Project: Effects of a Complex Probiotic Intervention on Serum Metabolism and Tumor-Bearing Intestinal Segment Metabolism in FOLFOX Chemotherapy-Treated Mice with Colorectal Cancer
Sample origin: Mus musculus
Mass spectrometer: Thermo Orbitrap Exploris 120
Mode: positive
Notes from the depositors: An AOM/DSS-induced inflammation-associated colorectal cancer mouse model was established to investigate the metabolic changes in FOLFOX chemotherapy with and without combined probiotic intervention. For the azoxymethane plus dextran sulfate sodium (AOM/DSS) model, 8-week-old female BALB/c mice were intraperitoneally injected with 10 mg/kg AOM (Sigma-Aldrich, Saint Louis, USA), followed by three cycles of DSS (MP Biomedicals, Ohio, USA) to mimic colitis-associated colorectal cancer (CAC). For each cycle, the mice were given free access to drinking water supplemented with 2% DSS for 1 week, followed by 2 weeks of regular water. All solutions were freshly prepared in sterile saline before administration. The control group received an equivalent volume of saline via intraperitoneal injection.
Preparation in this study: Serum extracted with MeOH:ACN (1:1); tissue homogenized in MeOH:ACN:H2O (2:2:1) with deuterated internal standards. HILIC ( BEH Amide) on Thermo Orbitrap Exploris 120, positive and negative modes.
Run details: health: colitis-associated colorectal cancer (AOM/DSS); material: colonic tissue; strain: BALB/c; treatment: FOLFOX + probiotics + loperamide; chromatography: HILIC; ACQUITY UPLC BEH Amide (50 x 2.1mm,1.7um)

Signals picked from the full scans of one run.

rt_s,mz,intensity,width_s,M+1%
222,71.073,1.0e6,5,-
222,86.096,1.0e6,4,-
222,559.177,8.5e5,3,-
222,86.098,7.0e5,4,-
222,166.026,2.5e5,5,-
222,483.187,3.2e6,3,-
222,501.198,2.4e6,3,-
222,283.111,2.4e6,4,-
222,522.203,2.3e6,3,-
222,261.605,1.0e6,3,-
222,619.193,1.0e6,3,-
222,98.986,1.0e6,4,-
222,627.173,9.8e5,3,-
222,98.983,9.4e5,3,-
222,240.100,8.4e5,3,-
222,448.234,7.7e5,5,-
222,340.101,7.6e5,3,-
222,166.064,6.7e5,3,-
223,404.131,3.1e6,4,14
223,189.123,2.3e6,5,-
223,386.120,1.9e6,4,-
223,384.066,1.8e6,3,-
223,176.092,1.4e6,2,-
223,266.076,9.5e5,5,-
223,521.143,9.4e5,3,-
223,244.094,8.7e5,3,-
223,414.186,7.6e5,3,-
223,432.222,5.7e5,4,-
223,71.074,3.7e5,5,-
224,517.130,2.8e6,2,-
224,286.150,2.7e6,3,-
224,264.040,2.3e6,4,-
224,357.225,8.0e5,12,-
224,225.100,4.5e5,5,-
224,189.179,3.4e5,33,-
224,481.152,3.0e6,2,-
224,159.076,2.6e6,5,-
224,198.085,2.4e6,6,-
224,451.044,5.0e5,3,-
224,587.350,4.7e5,3,-
224,403.230,4.6e5,3,-
224,227.081,4.4e5,3,-
224,211.144,2.7e5,3,-
225,153.071,3.1e6,3,-
225,89.055,2.7e6,4,-
225,195.003,2.4e6,3,-
225,375.198,2.2e6,3,-
225,690.139,2.1e6,3,-
225,198.052,1.9e6,3,-
225,107.065,1.7e6,3,-
225,497.065,1.6e6,3,-
225,334.663,1.5e6,3,39
225,668.318,1.3e6,3,-
225,276.001,1.1e6,4,-
225,149.057,8.4e5,3,-
225,635.326,7.6e5,3,-
225,318.167,6.8e5,3,-
225,320.036,6.4e5,3,-
225,417.245,6.2e5,3,-
225,407.080,4.9e5,3,-
225,243.655,4.4e5,4,-
225,153.077,4.2e5,3,-
225,131.034,3.0e5,3,-
225,371.113,2.9e5,5,-
225,190.107,2.7e5,3,-
225,310.151,2.5e5,3,-
226,429.062,1.5e6,3,-
226,214.059,1.1e6,5,-
226,549.281,8.8e5,3,-
226,365.105,6.1e5,3,-
226,400.255,5.9e5,3,-
226,435.076,5.1e5,3,-
226,381.079,5.1e5,3,-
226,388.255,4.4e5,5,-
226,432.257,4.1e5,3,-
226,374.240,4.1e5,3,-
226,445.036,4.0e5,3,-
226,333.060,3.9e5,5,-
226,198.112,3.7e5,3,-
226,323.096,3.5e5,3,-
226,598.098,3.4e5,3,-
226,232.165,3.3e5,3,-
226,247.140,2.8e5,3,-
226,402.218,2.3e5,5,-
226,578.305,2.0e6,3,33
226,361.059,1.7e6,4,-
226,198.038,1.6e6,5,-
226,215.139,1.4e6,3,-
226,170.092,1.4e6,16,-
226,225.207,1.2e6,33,-
226,367.073,1.1e6,3,-
226,207.998,1.0e6,3,-
226,219.134,8.2e5,3,-
226,383.041,8.2e5,3,-
226,203.139,7.9e5,5,-
226,345.213,7.4e5,7,-
226,375.260,6.7e5,3,-
226,389.055,5.6e5,3,-
226,360.224,5.4e5,5,-
226,169.058,4.6e5,4,-
226,270.119,3.6e5,10,-
226,377.034,3.4e5,3,-
226,185.032,3.2e5,5,-
226,242.115,3.0e5,3,-
226,318.177,2.8e5,3,-
226,173.103,2.8e5,7,-
226,155.042,2.5e5,5,-
226,214.012,2.3e5,3,-
227,95.060,1.3e6,12,-
227,181.085,6.9e5,3,-
227,444.282,6.8e5,4,-
227,157.061,5.9e5,3,-
227,446.236,5.1e5,4,-
227,214.006,5.1e5,5,-
227,446.272,4.8e5,4,-
227,284.135,4.3e5,9,-
227,371.240,4.2e5,6,-
227,191.040,3.6e5,8,-
227,234.123,3.1e5,5,-
227,480.257,3.0e5,5,-
227,357.189,2.8e5,3,-
227,289.187,2.6e5,6,-
227,102.128,2.5e5,53,-
227,229.980,2.4e5,3,-
227,160.097,2.4e5,16,-
227,414.271,2.3e5,9,-
228,284.160,1.9e6,6,15
228,246.181,1.7e6,4,10
228,347.044,1.0e6,3,-
228,221.642,8.0e5,5,20
228,201.087,8.0e5,3,-
228,369.026,5.5e5,3,-
228,177.024,5.3e5,9,-
228,249.108,5.2e5,4,-
228,255.098,4.5e5,15,-
228,415.047,3.5e5,3,-
228,353.058,3.3e5,3,-
228,407.732,3.3e5,4,-
228,363.018,3.0e5,3,-
228,246.145,2.8e5,3,-
228,375.223,2.5e5,5,-
228,142.134,2.3e5,10,-
228,346.172,9.2e5,4,18
228,104.070,6.4e5,17,-
228,247.093,4.4e5,3,-
228,130.097,4.1e5,16,-
228,328.161,3.5e5,4,-
228,303.177,3.4e5,3,-
228,326.107,2.7e5,3,-
228,129.066,2.6e5,16,-
228,385.000,2.5e5,3,-
228,281.107,2.5e5,15,-
229,357.008,1.6e6,2,-
229,333.028,1.1e6,5,-
229,376.993,1.0e6,3,-
229,193.983,7.5e5,6,-
229,88.039,6.8e5,5,-
229,349.002,4.3e5,5,-
229,88.112,4.1e5,55,-
229,332.146,3.2e5,3,-
229,288.228,3.2e5,5,-
229,370.984,3.1e5,5,-
229,116.034,2.9e5,6,-
229,231.134,2.8e5,5,-
230,314.171,1.9e6,9,16
230,134.081,1.5e6,3,-
230,120.065,1.1e6,16,-
230,252.073,5.8e5,2,-
230,602.308,5.8e5,5,28
230,176.066,5.8e5,3,-
230,288.166,4.4e5,3,-
230,231.097,3.6e5,3,-
230,333.213,2.9e5,5,-
230,418.241,2.5e5,12,-
230,245.124,2.4e5,3,-
230,174.087,3.0e6,15,6
230,283.165,9.6e5,3,-
230,199.990,6.9e5,7,-
230,357.213,5.2e5,3,-
230,740.877,4.7e5,3,85
230,387.140,3.8e5,4,-
230,178.993,3.4e5,6,-
230,297.967,2.3e5,7,-
231,162.076,1.8e6,3,-
231,175.108,7.9e5,3,-
231,473.247,4.6e5,3,-
231,417.271,4.1e5,3,-
231,403.194,4.1e5,3,-
231,158.081,3.8e5,4,-
231,215.964,3.2e5,7,-
231,579.287,3.0e5,3,-
232,276.166,2.8e6,4,11
232,331.209,1.9e6,3,14
232,220.118,1.6e6,3,-
232,258.144,1.5e6,3,-
232,430.205,1.1e6,3,16
232,91.050,9.9e5,14,-
232,156.102,8.9e5,4,-
232,303.130,6.8e5,4,-
232,487.263,3.2e5,3,-
232,104.992,2.4e5,12,-
232,123.055,2.4e5,37,-
232,264.061,3.1e6,3,-
232,219.097,1.9e6,5,9
232,146.165,1.9e6,14,9
232,72.081,1.6e6,14,-
232,402.208,8.4e5,3,-
232,589.356,6.2e5,3,-
232,389.215,5.8e5,3,-
232,347.192,5.7e5,3,-
232,129.102,4.9e5,12,-
232,250.645,4.4e5,3,-
232,235.129,4.4e5,5,-
232,107.967,3.9e5,12,-
232,418.265,3.3e5,3,-
232,458.236,3.2e5,2,-
232,164.082,2.6e5,11,-
232,390.235,2.3e5,4,-
233,270.145,2.0e6,11,12
233,401.215,1.5e6,3,-
233,89.107,1.3e6,14,-
233,266.123,1.2e6,5,-
233,413.203,6.8e5,3,20
233,370.052,6.6e5,5,-
233,287.171,5.7e5,3,-
233,330.073,5.4e5,10,-
233,417.246,5.3e5,3,-
233,392.034,4.3e5,5,-
233,288.105,3.9e5,3,-
233,172.072,3.3e5,3,-
233,191.066,2.9e5,3,-
233,312.695,2.7e5,8,33
233,157.074,2.3e5,14,-
234,256.094,1.8e6,5,11
234,200.032,8.6e5,2,-
234,272.172,7.8e5,5,-
234,272.161,2.7e5,5,-
234,227.103,2.3e5,3,-
234,436.243,1.1e6,5,46
234,375.187,6.6e5,3,-
234,449.262,4.4e5,4,45
234,128.953,2.8e5,10,-
235,235.092,5.8e5,4,-
235,347.204,5.3e5,7,-
235,316.150,4.9e5,5,-
235,203.150,4.1e5,16,-
235,388.231,3.7e5,7,-
235,249.108,3.6e5,3,-
235,70.065,3.4e5,16,-
235,298.053,3.3e5,6,-
235,361.207,2.8e5,8,-
235,403.230,2.7e5,3,-
235,556.322,2.4e5,5,-
235,120.081,2.3e5,13,-
236,83.060,2.7e6,52,-
236,282.035,2.2e6,4,-
236,276.119,2.1e6,3,-
236,243.109,1.1e6,3,-
236,304.017,9.2e5,3,-
236,205.118,8.9e5,3,-
236,284.085,5.3e5,3,-
236,298.101,4.8e5,3,-
236,389.178,4.8e5,3,-
236,298.009,4.6e5,3,-
236,221.077,4.2e5,3,-
236,474.267,4.2e5,3,-
236,334.172,4.0e5,4,-
236,217.082,3.9e5,3,-
236,319.991,3.6e5,4,-
236,272.975,3.6e5,5,-
236,598.306,3.4e5,7,87
236,140.118,2.8e5,16,-
236,314.075,2.7e5,3,-
236,218.077,2.6e5,3,-
236,246.037,2.5e5,4,-
236,78.956,2.4e5,10,-
236,242.042,2.4e5,3,-
237,290.207,2.4e6,3,13
237,241.129,2.1e6,4,10
237,342.166,1.1e6,3,-
237,272.124,6.9e5,3,-
237,343.234,5.5e5,4,-
237,331.111,4.4e5,3,-
237,309.129,4.1e5,3,-
237,545.286,3.5e5,4,-
237,377.074,3.5e5,3,-
237,530.305,3.4e5,3,-
237,369.007,3.4e5,3,-
237,347.085,2.9e5,3,-
237,520.803,2.9e5,6,71
237,163.050,2.4e5,16,-
237,447.220,2.4e6,3,17
237,300.155,1.8e6,5,14
237,343.209,1.6e6,6,15
237,306.076,1.5e6,5,10
237,401.061,1.3e6,3,-
237,110.071,1.1e6,14,-
237,417.209,9.6e5,3,-
237,317.182,9.5e5,3,-
237,355.092,9.3e5,3,-
237,345.084,8.4e5,4,-
237,177.033,8.4e5,4,-
237,249.119,8.1e5,4,-
237,286.140,8.1e5,3,-
237,122.081,7.5e5,13,-
237,157.083,6.0e5,14,-
237,341.182,5.4e5,16,-
237,391.194,5.4e5,3,-
237,181.028,5.1e5,33,-
237,349.100,4.9e5,3,-
237,322.070,3.1e5,9,-
237,188.055,3.0e5,3,-
237,302.985,2.9e5,7,-
237,367.066,2.7e5,3,-
237,361.058,2.6e5,3,-
237,323.102,2.6e5,5,-
237,191.139,2.3e5,16,-
238,430.704,1.6e6,3,48
238,262.177,1.1e6,5,-
238,165.051,1.1e6,14,-
238,302.135,7.0e5,3,-
238,140.002,6.0e5,14,-
238,289.187,6.0e5,3,-
238,271.104,5.9e5,5,-
238,303.177,5.6e5,3,-
238,373.220,4.1e5,3,-
238,427.205,3.7e5,3,-
238,133.097,3.4e5,14,-
238,411.745,3.3e5,8,48
238,210.133,3.2e5,5,-
238,124.024,2.4e5,14,-
238,143.081,2.3e5,10,-
239,229.118,1.2e6,4,-
239,367.198,9.4e5,6,19
239,266.160,7.7e5,4,-
239,245.124,5.7e5,2,-
239,227.114,5.2e5,4,-
239,303.130,4.6e5,3,-
239,227.065,4.5e5,5,-
239,411.224,3.6e5,6,-
239,164.920,3.4e5,3,-
239,270.070,2.5e5,3,-
239,288.130,2.4e5,3,-
239,274.103,9.7e5,3,-
239,248.088,5.3e5,3,-
239,244.093,4.8e5,3,-
239,306.130,3.7e5,4,-
240,144.982,1.3e6,48,5
241,248.022,1.8e6,3,-
241,133.028,1.1e6,3,-
241,137.983,5.3e5,4,-
241,252.977,4.9e5,4,-
241,367.971,2.7e5,3,-
241,482.965,2.4e5,3,-
241,565.138,4.4e5,4,-
242,204.087,1.7e6,3,-
242,186.076,6.0e5,2,-
242,608.089,5.7e5,3,-
242,412.113,4.3e5,4,-
242,191.066,2.9e5,3,-
243,262.103,2.7e6,4,10
243,235.092,2.5e6,3,9
243,293.098,1.5e6,3,9
243,142.938,1.2e6,4,-
243,262.888,7.9e5,3,-
243,177.123,7.7e5,18,-
243,278.862,7.1e5,3,-
243,158.912,6.2e5,3,-
243,341.182,4.6e5,3,-
243,336.088,4.2e5,3,-
243,381.116,3.6e5,2,-
243,398.811,2.8e5,2,-
243,294.836,2.7e5,3,-
243,202.997,2.6e5,6,-
243,218.975,2.4e5,6,-
243,298.101,2.4e5,3,-
244,174.087,1.9e6,21,7
244,418.205,9.7e5,3,19
244,278.160,8.1e5,4,29
244,504.242,7.2e5,3,-
244,84.044,6.2e5,19,-
244,433.205,4.7e5,3,-
244,164.920,4.7e5,3,-
244,272.088,3.9e5,3,-
244,472.290,3.2e5,5,59
244,180.894,2.9e5,3,-
244,275.135,2.9e5,3,-
244,261.144,2.5e5,4,-
244,346.172,2.3e5,3,-
244,285.094,2.3e5,3,-
244,308.091,3.2e6,33,11
244,130.050,3.1e6,12,5
244,116.070,2.3e6,34,6
244,430.193,1.8e6,3,-
244,133.061,1.4e6,7,-
244,154.074,1.3e6,9,-
244,120.065,1.2e6,26,-
244,128.071,1.0e6,44,-
244,289.162,9.0e5,4,-
244,276.192,8.7e5,3,-
